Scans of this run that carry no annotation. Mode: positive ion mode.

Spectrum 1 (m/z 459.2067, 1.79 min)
mass,rel. int.
97.0270,8
113.0620,9
130.0657,8
143.0697,100
161.0806,32
167.0677,7
167.0862,7
185.0772,43
203.0863,7
208.0645,9
221.0982,7
261.1285,12
403.0422,11
406.1364,7

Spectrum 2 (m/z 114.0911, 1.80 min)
mass,rel. int.
90.9446,7
114.0911,100

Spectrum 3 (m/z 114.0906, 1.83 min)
mass,rel. int.
86.0940,5
90.9485,8
98.9788,4
108.9561,3
114.0917,100

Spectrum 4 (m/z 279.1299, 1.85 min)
mass,rel. int.
101.0203,21
101.0594,25
116.0670,94
125.9968,19
131.0688,19
136.0740,100
139.0769,19
143.0714,53
223.1070,19
231.1171,23
232.0999,23
254.9522,20
256.1092,23
261.1264,25

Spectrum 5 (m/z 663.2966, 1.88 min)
mass,rel. int.
143.0712,15
146.0614,12
177.0511,9
186.0836,11
188.0699,41
189.0760,16
205.0956,100
221.1012,10
279.1427,23
286.9906,9
301.0100,10
326.0161,12
356.0718,9
622.0216,12

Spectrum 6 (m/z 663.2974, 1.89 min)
mass,rel. int.
97.0277,8
111.0450,10
143.0692,25
146.0271,10
159.0893,8
170.0644,9
188.0703,79
189.0753,12
205.0379,8
205.0957,100
281.1155,12
650.5740,11
661.2236,11
663.2914,21

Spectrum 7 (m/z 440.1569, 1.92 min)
mass,rel. int.
112.9891,10
143.0692,16
144.0708,13
193.0377,11
208.0612,11
211.0410,10
217.0424,13
235.0488,17
249.0822,16
259.0477,11
312.0962,10
330.1109,13
337.0783,14
440.1552,100

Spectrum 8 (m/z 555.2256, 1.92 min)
mass,rel. int.
121.0298,11
136.0622,51
205.1011,14
212.9222,9
225.0339,7
233.1530,11
251.1004,10
275.1038,7
297.0161,7
386.1208,8
393.0892,9
468.2303,7
537.0451,8
555.2279,100

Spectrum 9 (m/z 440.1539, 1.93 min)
mass,rel. int.
97.0288,4
109.0275,5
143.0679,8
203.0856,4
259.0473,5
261.0499,4
261.1385,4
292.0868,7
301.0857,5
330.1083,6
331.1216,6
377.1097,5
434.8781,4
440.1550,100

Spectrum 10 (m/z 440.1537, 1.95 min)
mass,rel. int.
97.0276,6
161.0790,4
185.0795,7
211.0657,4
229.0591,4
240.0693,5
249.0820,4
259.0460,5
270.1396,4
301.0853,9
319.0601,4
330.1047,4
337.0797,5
440.1529,100

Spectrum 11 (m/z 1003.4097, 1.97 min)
mass,rel. int.
127.0389,16
143.0691,53
163.0644,16
183.0851,19
185.0816,34
203.0937,37
205.0942,13
221.1009,100
279.1421,12
383.1502,56
441.1913,24
545.2004,15
546.2094,14
603.2433,15

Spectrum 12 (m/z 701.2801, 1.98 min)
mass,rel. int.
143.0754,8
186.0240,6
203.0860,8
219.0178,6
243.0892,6
310.0992,6
321.1150,6
403.2082,6
463.1725,9
481.1846,15
482.1996,7
521.1567,8
546.2281,6
701.2886,100

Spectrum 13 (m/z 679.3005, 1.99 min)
mass,rel. int.
87.0437,9
103.0376,11
113.0602,57
143.0313,7
143.0683,82
145.0501,19
155.0686,19
159.0646,7
167.0686,9
185.0800,59
203.0932,80
221.1037,42
279.1443,100
280.1415,11

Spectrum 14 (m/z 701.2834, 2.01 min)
mass,rel. int.
203.0990,3
359.1190,3
386.0358,2
408.1144,3
467.1211,3
481.1897,7
483.2072,3
539.2164,3
541.1226,3
581.2586,4
593.1814,3
610.2092,3
697.7742,3
701.2861,100

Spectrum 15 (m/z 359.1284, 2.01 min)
mass,rel. int.
97.0265,12
134.0715,12
140.0681,10
148.0427,11
190.0502,9
223.0773,17
267.0878,13
269.0951,16
271.0610,9
292.0981,12
307.0942,10
350.1201,45
357.2158,12
359.1307,100

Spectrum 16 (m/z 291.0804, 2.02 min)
mass,rel. int.
206.0831,4
231.0847,9
232.0857,4
245.1485,3
289.0896,100
289.1761,4

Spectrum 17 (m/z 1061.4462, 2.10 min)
mass,rel. int.
113.0574,32
143.0690,100
179.0901,15
185.0813,46
203.0905,57
221.1013,53
259.0485,11
279.1442,96
383.1529,60
408.2115,11
441.1979,16
499.2463,22
640.1520,11
701.2686,13

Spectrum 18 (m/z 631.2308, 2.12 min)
mass,rel. int.
144.0763,19
240.0775,18
261.0601,12
301.0847,15
331.1196,19
345.9787,13
350.1191,13
351.1279,13
412.1474,13
426.2441,13
431.1522,12
521.1702,12
521.6802,20
631.2311,100

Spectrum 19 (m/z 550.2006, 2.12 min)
mass,rel. int.
143.0666,14
182.9967,16
219.0623,10
224.0748,19
250.0956,16
258.0879,10
269.0961,10
271.0469,10
317.9445,12
330.1065,21
350.1206,18
539.1741,11
545.7568,12
550.1999,100

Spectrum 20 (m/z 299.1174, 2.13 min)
mass,rel. int.
135.0296,4
161.0490,5
178.0722,85
179.0752,7
224.0779,100
225.0793,8

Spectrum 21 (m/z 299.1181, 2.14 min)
mass,rel. int.
135.0309,4
178.0717,73
179.0759,6
224.0769,100
225.0816,7
226.0812,3

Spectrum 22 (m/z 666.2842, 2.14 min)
mass,rel. int.
143.0715,8
152.0565,74
153.0601,13
194.0682,29
226.0961,11
268.1087,8
278.0868,12
296.0987,7
314.1045,17
388.1455,33
389.1622,9
391.2232,8
622.0322,9
666.2832,100

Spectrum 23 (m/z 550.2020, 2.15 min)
mass,rel. int.
98.9807,7
152.0220,9
155.0716,10
175.0354,9
217.0527,7
337.0826,7
350.1214,7
359.1334,11
411.1230,7
421.9766,7
441.1480,7
447.8076,6
539.1653,9
550.2026,100

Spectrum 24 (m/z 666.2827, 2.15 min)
mass,rel. int.
143.0707,8
152.0565,21
164.0575,6
176.0564,11
194.0658,12
218.0689,6
226.0929,16
268.1058,12
296.1008,8
314.1090,7
359.1295,5
388.1492,21
592.2446,6
666.2870,100

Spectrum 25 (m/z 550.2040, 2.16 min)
mass,rel. int.
192.0650,7
224.0810,16
249.0844,8
265.0575,8
277.0150,9
316.1154,9
321.1094,16
330.1071,13
359.1203,15
411.1310,11
450.1122,9
461.1743,11
467.1228,9
550.2051,100

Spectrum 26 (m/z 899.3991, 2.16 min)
mass,rel. int.
97.0277,8
113.0607,28
129.0558,9
143.0708,58
144.0712,10
155.0726,10
185.0805,41
186.0844,12
203.0908,51
221.1006,22
279.1436,100
280.1434,11
441.2084,10
712.7624,8

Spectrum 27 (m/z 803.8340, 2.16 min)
mass,rel. int.
85.0298,25
97.0278,17
103.0374,10
111.0458,18
113.0607,15
117.0577,12
127.0403,17
143.0689,65
145.0491,21
203.0906,82
221.1024,100
243.1357,11
383.1580,30
441.1937,20

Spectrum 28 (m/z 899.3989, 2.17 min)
mass,rel. int.
97.0262,11
113.0583,40
129.0541,14
139.0763,8
143.0692,85
155.0719,23
185.0802,57
203.0906,76
221.0983,21
279.1429,100
280.1470,14
383.1564,6
441.1959,38
442.2048,8

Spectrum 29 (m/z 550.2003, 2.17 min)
mass,rel. int.
83.0126,9
111.0479,13
113.0576,27
164.0570,10
229.0360,8
235.0503,8
243.0469,8
303.0497,8
315.1436,11
330.1089,10
350.1231,16
455.0690,9
479.1447,11
550.2030,100

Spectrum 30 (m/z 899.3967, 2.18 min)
mass,rel. int.
113.0585,29
127.0400,7
143.0697,73
145.0471,7
155.0710,15
185.0810,45
203.0921,47
221.1003,24
243.1173,7
279.1445,100
280.1445,21
383.1485,12
441.1955,27
499.2451,8

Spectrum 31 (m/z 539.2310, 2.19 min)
mass,rel. int.
143.0654,4
167.0213,3
194.0664,3
263.0830,3
286.0693,5
295.1341,3
301.0983,3
315.1366,3
319.1335,4
441.1895,4
479.2191,3
481.1808,3
537.2673,5
539.2305,100

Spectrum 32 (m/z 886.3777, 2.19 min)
mass,rel. int.
143.0716,100
145.0514,30
152.0553,36
155.0712,17
185.0824,43
194.0668,21
203.0878,40
221.1006,94
279.1473,18
314.1097,28
383.1527,54
388.1512,25
441.2007,32
886.3849,36

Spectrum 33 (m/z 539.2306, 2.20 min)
mass,rel. int.
169.0792,2
181.0967,2
181.9125,2
186.0703,2
214.1028,3
261.0927,2
273.8036,2
301.1252,4
349.0783,2
364.1085,2
367.1484,2
521.2243,3
524.1799,2
539.2302,100

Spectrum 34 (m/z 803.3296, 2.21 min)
mass,rel. int.
85.0270,16
113.0580,25
127.0377,13
139.0775,14
143.0703,100
145.0477,14
167.0707,15
185.0768,25
203.0924,28
221.1010,75
279.1430,23
383.1562,63
442.2051,20
604.2433,16

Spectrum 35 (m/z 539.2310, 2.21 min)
mass,rel. int.
145.0850,2
219.0004,2
300.0608,2
330.1133,2
359.1494,4
366.1458,2
428.1490,2
461.1193,2
469.6892,2
479.2136,2
481.3428,3
523.2046,2
537.2855,2
539.2305,100

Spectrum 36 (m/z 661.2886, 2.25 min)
mass,rel. int.
85.0283,13
101.0630,11
127.0399,14
140.0764,9
143.0689,100
161.0787,15
179.0936,10
185.0817,24
203.0936,15
221.1018,11
261.1323,14
279.1432,36
350.1227,12
550.2122,10

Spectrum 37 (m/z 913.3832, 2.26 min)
mass,rel. int.
85.0288,18
143.0692,100
144.0776,16
185.0803,47
203.0938,50
221.1030,78
222.1051,27
243.1252,14
279.1415,36
383.1504,21
441.1921,34
499.2487,24
545.2000,18
603.2423,27

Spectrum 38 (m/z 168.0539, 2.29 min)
mass,rel. int.
84.9597,2
117.0363,2
123.0811,2
125.0357,4
126.0422,16
138.0264,2
138.9882,2
139.0517,15
142.0351,2
148.0563,16
153.9763,2
155.0510,4
157.0215,2
168.0537,100

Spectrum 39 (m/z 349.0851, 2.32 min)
mass,rel. int.
115.0045,3
117.0650,2
133.0178,2
161.0109,3
177.0448,3
195.0524,2
207.0573,2
221.0688,11
230.1371,2
272.7181,2
291.0753,3
311.0922,2
347.1617,4
349.0848,100

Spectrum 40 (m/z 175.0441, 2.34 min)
mass,rel. int.
90.0513,2
103.9963,2
118.0670,2
120.0268,2
126.0449,10
127.0149,2
127.0460,2
132.0405,3
133.0342,7
142.0344,2
146.0417,14
155.0461,27
161.0486,3
175.0435,100

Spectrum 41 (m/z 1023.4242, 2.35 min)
mass,rel. int.
85.0302,20
143.0691,100
144.0701,14
155.0717,26
167.0683,11
185.0811,36
203.0930,66
221.1014,60
279.1430,16
325.1135,14
383.1551,26
441.1949,19
603.2462,16
661.3079,13

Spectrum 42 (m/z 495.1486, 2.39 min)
mass,rel. int.
140.0530,2
141.0635,2
147.0794,2
180.0966,4
239.0906,3
285.0864,2
309.1317,2
368.2369,2
375.1970,11
376.1963,5
416.7628,2
461.2263,2
478.7778,2
495.1477,100

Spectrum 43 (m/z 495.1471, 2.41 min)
mass,rel. int.
180.0971,12
181.1019,2
185.0791,2
194.1340,3
265.1020,3
269.1231,2
271.6987,2
300.1241,2
327.1618,2
375.1957,6
397.1381,3
493.1754,2
493.2213,3
495.1496,100

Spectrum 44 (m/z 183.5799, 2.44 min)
mass,rel. int.
113.9573,6
119.0012,9
126.0418,14
135.0481,4
135.8802,5
139.0508,21
141.9557,4
145.0171,10
148.0581,12
159.9663,9
161.0660,100
163.0273,30
174.1246,4
181.0351,11

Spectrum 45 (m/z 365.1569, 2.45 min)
mass,rel. int.
305.1570,14
363.1623,100
365.1601,13

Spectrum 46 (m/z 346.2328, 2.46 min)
mass,rel. int.
89.0590,44
133.0852,41
134.0887,4
177.1115,18
183.0769,4
221.1390,3
239.1495,5
283.1753,4
327.2012,100
328.2043,26
329.2072,5
344.2281,6

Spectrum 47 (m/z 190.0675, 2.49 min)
mass,rel. int.
124.0548,4
124.9907,4
126.0425,8
131.0645,5
135.0501,6
139.0535,18
148.0594,8
155.0455,5
160.0654,5
161.0652,45
163.0304,5
168.0555,6
181.0414,5
190.0685,100

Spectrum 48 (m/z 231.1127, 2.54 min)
mass,rel. int.
130.0636,21
143.0709,19
146.0613,11
154.0655,12
158.0988,100
159.1063,8
160.1045,8
168.0814,27
168.1395,12
185.1131,8
188.0723,30
203.0060,7
214.0908,37
231.1137,86

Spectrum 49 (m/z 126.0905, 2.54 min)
mass,rel. int.
81.0674,5
98.0592,7
108.0818,7
126.0905,100

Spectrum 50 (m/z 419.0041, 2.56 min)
mass,rel. int.
76.9999,13
86.1003,12
163.0185,13
200.9912,14
203.0755,14
218.0792,14
221.0206,22
227.9947,14
241.1412,15
288.0522,13
309.0041,13
317.9974,19
337.1986,13
419.0073,100

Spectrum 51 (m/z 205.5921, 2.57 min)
mass,rel. int.
126.0424,12
139.0518,21
145.0165,7
148.0275,5
148.0571,21
152.0575,9
161.0650,98
162.0665,12
163.0271,27
181.0388,14
183.0771,100
184.0821,5
189.0443,25
197.0910,3

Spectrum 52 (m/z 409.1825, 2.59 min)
mass,rel. int.
349.1824,9
407.1886,100
409.1832,98

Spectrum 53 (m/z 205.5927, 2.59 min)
mass,rel. int.
89.0594,6
125.0364,6
139.0519,32
145.0155,13
148.0562,30
152.0598,6
161.0644,82
162.0669,8
163.0289,26
174.0722,13
181.0364,12
183.0780,100
185.0702,7
189.0416,18

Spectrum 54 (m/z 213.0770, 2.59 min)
mass,rel. int.
132.9600,16
138.0279,11
138.0892,14
139.0522,22
146.0377,11
147.0386,26
160.0476,10
161.0628,26
179.0032,12
182.0557,19
183.0772,17
191.0638,19
205.0167,16
213.0766,100

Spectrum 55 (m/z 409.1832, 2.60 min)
mass,rel. int.
349.1839,10
407.1888,100
409.1852,10

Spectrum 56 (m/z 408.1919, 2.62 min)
mass,rel. int.
349.1829,47
350.1865,9
408.1920,100

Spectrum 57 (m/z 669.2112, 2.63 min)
mass,rel. int.
103.0385,14
147.0656,5
156.0111,41
157.0138,3
191.0893,5
235.1181,5
271.0317,100
272.0351,13
273.0284,9
353.1807,12
399.1866,62
400.1894,10

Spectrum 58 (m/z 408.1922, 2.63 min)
mass,rel. int.
349.1835,57
350.1871,9
408.1921,100

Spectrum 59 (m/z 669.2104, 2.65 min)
mass,rel. int.
103.0394,15
156.0114,54
157.0151,5
158.0097,4
191.0912,8
271.0320,100
272.0350,18
273.0299,14
279.1462,4
297.1517,4
353.1792,16
354.1851,5
399.1866,76
400.1892,15

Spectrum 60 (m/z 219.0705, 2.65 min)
mass,rel. int.
139.0531,5
145.0191,3
146.0420,10
148.0562,4
155.0467,9
159.0482,3
161.0646,10
168.0537,27
177.0479,5
181.0363,4
181.0620,6
190.0680,35
196.0658,4
219.0706,100

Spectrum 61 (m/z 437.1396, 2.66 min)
mass,rel. int.
121.0826,2
177.0507,2
221.0737,4
233.0686,2
251.0878,3
281.0311,2
319.6562,2
349.1864,2
379.1256,10
380.1473,2
421.1830,2
427.1917,2
435.2208,18
437.1386,100

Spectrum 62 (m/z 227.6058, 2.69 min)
mass,rel. int.
126.0434,16
139.0500,20
145.0154,23
148.0576,15
161.0644,57
163.0264,35
174.0727,10
181.0367,18
183.0780,53
189.0415,26
205.0903,100
207.0549,68
207.0843,6
225.0651,8

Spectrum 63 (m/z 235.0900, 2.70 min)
mass,rel. int.
147.0381,21
160.0436,14
160.9865,5
176.9846,6
178.9974,7
182.0599,9
204.0733,9
205.0147,8
206.0192,4
207.0305,6
213.0767,6
221.0078,7
233.0451,5
235.0909,100

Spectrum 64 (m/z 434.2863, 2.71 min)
mass,rel. int.
89.0592,37
133.0853,40
177.1119,22
221.1374,7
227.1042,12
371.2264,4
415.2534,100
416.2564,22
417.2596,5
432.2796,33

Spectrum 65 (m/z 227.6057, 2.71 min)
mass,rel. int.
126.0413,6
139.0513,26
145.0180,14
161.0640,31
163.0275,25
174.0688,5
181.0362,15
183.0777,48
189.0428,18
196.0867,5
205.0911,100
207.0533,39
208.0571,5
225.0643,8

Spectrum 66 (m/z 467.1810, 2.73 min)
mass,rel. int.
349.1827,5
407.1871,18
408.1909,5
465.1937,100
467.1844,34

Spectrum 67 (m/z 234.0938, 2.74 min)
mass,rel. int.
103.0736,5
138.0343,6
139.0558,7
161.0636,31
168.0565,7
174.0763,4
181.0421,7
183.0777,32
189.0479,6
196.0874,10
205.0915,20
207.0559,5
212.0809,7
234.0930,100

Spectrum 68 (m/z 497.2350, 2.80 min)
mass,rel. int.
145.0894,1
225.0615,1
306.0390,1
306.1218,1
320.1509,1
326.0863,1
349.2407,1
437.2338,2
438.2430,1
441.9930,1
495.1411,1
495.2370,17
495.5968,1
497.2357,100

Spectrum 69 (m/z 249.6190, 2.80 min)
mass,rel. int.
139.0523,9
145.0150,6
161.0639,29
163.0270,27
181.0349,9
183.0794,19
189.0453,22
196.0875,9
205.0897,26
207.0542,50
208.0544,5
225.0646,11
227.1033,100
233.0673,18

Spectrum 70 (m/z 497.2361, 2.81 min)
mass,rel. int.
437.2354,12
495.2406,100
497.2390,13

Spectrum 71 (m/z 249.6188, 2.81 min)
mass,rel. int.
139.0529,8
145.0175,16
161.0661,33
163.0269,32
181.0392,11
183.0772,18
189.0444,11
196.0842,13
205.0921,29
207.0552,42
225.0652,11
227.1044,100
228.1078,7
233.0699,16

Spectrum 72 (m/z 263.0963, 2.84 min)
mass,rel. int.
139.0509,8
146.0407,9
159.0502,7
161.0643,17
168.0540,24
181.0629,16
183.0774,8
190.0675,11
203.0752,13
212.0801,13
225.0906,14
234.0923,8
240.0947,13
263.0968,100

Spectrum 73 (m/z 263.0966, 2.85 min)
mass,rel. int.
139.0505,7
146.0412,13
159.0492,10
161.0656,18
168.0529,26
181.0619,11
183.0765,12
190.0659,10
203.0758,18
207.0570,8
212.0782,11
225.0882,16
234.0925,8
263.0957,100

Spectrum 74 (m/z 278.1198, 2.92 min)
mass,rel. int.
139.0494,7
145.0162,6
146.0396,7
155.0476,9
159.0476,6
161.0643,10
163.0247,6
168.0558,7
174.0692,7
181.0595,10
182.0620,10
183.0749,10
227.1074,6
278.1210,100

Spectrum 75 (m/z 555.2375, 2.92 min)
mass,rel. int.
437.2354,5
495.2411,15
496.2437,4
553.2467,100
555.2455,8

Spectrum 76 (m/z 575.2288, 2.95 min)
mass,rel. int.
301.1281,6
571.3198,11
572.3215,100
573.3265,15
575.2278,10

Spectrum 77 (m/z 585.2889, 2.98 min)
mass,rel. int.
525.2872,13
583.2937,100
585.2911,21

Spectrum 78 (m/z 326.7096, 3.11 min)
mass,rel. int.
89.0585,68
133.0855,59
136.0751,17
144.0767,20
155.0993,14
164.0709,61
165.0734,7
166.0897,24
177.1113,32
182.0806,100
183.0838,12
188.1028,15
199.1266,7
221.1412,13

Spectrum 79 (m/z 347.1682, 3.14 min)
mass,rel. int.
89.0622,3
90.0609,2
133.0788,4
144.0737,2
160.0466,4
173.0857,3
228.1051,3
235.0893,3
235.1197,4
284.3281,3
301.1267,4
331.1633,3
345.1555,4
347.1666,100

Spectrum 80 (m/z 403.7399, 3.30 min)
mass,rel. int.
89.0592,100
133.0851,75
144.0778,31
166.0897,39
177.1109,48
188.1031,52
199.1291,9
210.1168,34
221.1394,18
232.1298,29
254.1435,17
384.2354,13
395.2275,61
395.7279,17

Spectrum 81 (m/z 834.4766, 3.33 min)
mass,rel. int.
540.1777,3
813.4962,2
830.5225,4
831.4510,2
831.5273,2
832.3492,1
834.4774,100

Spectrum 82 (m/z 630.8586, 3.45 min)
mass,rel. int.
89.0592,92
133.0842,100
261.1295,27
305.1559,24
393.2059,45
437.2375,27
611.3456,25
619.8716,35
620.3730,31
622.3464,88
622.8452,52
623.3571,36
628.3110,31
628.3947,26

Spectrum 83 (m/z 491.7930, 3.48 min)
mass,rel. int.
89.0586,100
133.0849,96
144.0792,31
166.0894,45
177.1116,45
188.1031,38
210.1163,45
221.1396,20
232.1293,26
254.1435,26
276.1547,16
472.2895,15
483.2815,66
483.7813,28

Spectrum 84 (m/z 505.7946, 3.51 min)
mass,rel. int.
87.0430,12
89.0596,100
133.0852,88
144.0787,11
166.0889,30
177.1129,52
188.1040,28
199.1264,18
210.1158,14
221.1393,19
232.1280,17
254.1441,10
265.1656,9
481.2625,9

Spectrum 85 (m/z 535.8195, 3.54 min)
mass,rel. int.
89.0594,93
133.0849,100
144.0768,33
177.1124,46
188.1019,32
210.1184,24
232.1307,34
254.1433,25
276.1541,20
524.8265,25
525.3276,25
527.3036,60
527.8069,38
535.8130,57

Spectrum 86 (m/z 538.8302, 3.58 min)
mass,rel. int.
80.0541,14
87.0428,18
89.0596,100
102.0668,9
124.0798,11
133.0853,95
146.0924,9
155.0996,21
177.1124,70
199.1257,28
221.1385,31
243.1529,15
265.1619,9
283.1769,8

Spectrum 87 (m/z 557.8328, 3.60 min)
mass,rel. int.
89.0587,55
133.0864,100
144.0774,17
166.0888,14
177.1118,58
221.1382,25
265.1639,16
276.1560,17
546.8443,19
547.3492,13
549.3209,54
549.8214,16
550.3123,13
557.8298,69

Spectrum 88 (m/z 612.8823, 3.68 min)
mass,rel. int.
89.0590,65
133.0852,78
177.1105,31
199.1253,13
221.1376,24
243.1498,13
343.1654,17
344.1721,40
468.2491,64
469.2527,34
593.3333,55
594.3362,16
611.3411,100
612.8816,13

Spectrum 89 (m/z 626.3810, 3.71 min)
mass,rel. int.
87.0430,10
89.0594,84
124.0811,9
133.0847,100
155.0997,15
177.1120,70
199.1243,31
221.1390,30
243.1513,28
265.1656,19
623.0318,49
623.8700,19
624.0366,21
624.3745,13

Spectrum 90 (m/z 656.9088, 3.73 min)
mass,rel. int.
89.0593,100
102.0663,9
124.0800,9
133.0868,91
134.0871,9
177.1123,51
199.1238,15
221.1382,41
232.1297,13
243.1509,10
254.1430,9
265.1650,12
655.3632,24
656.9106,28

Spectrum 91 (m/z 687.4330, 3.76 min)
mass,rel. int.
89.0583,46
124.0829,12
133.0863,83
144.0772,29
175.0992,13
177.1117,28
678.9264,28
679.4194,27
679.9309,19
681.4019,43
681.8987,11
685.3076,11
685.3816,11
687.4367,100

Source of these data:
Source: Homo sapiens
Instrument: maXis impact HD
Run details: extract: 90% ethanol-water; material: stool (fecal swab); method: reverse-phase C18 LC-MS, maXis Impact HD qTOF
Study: American Gut Phase 1 - Metabolomics
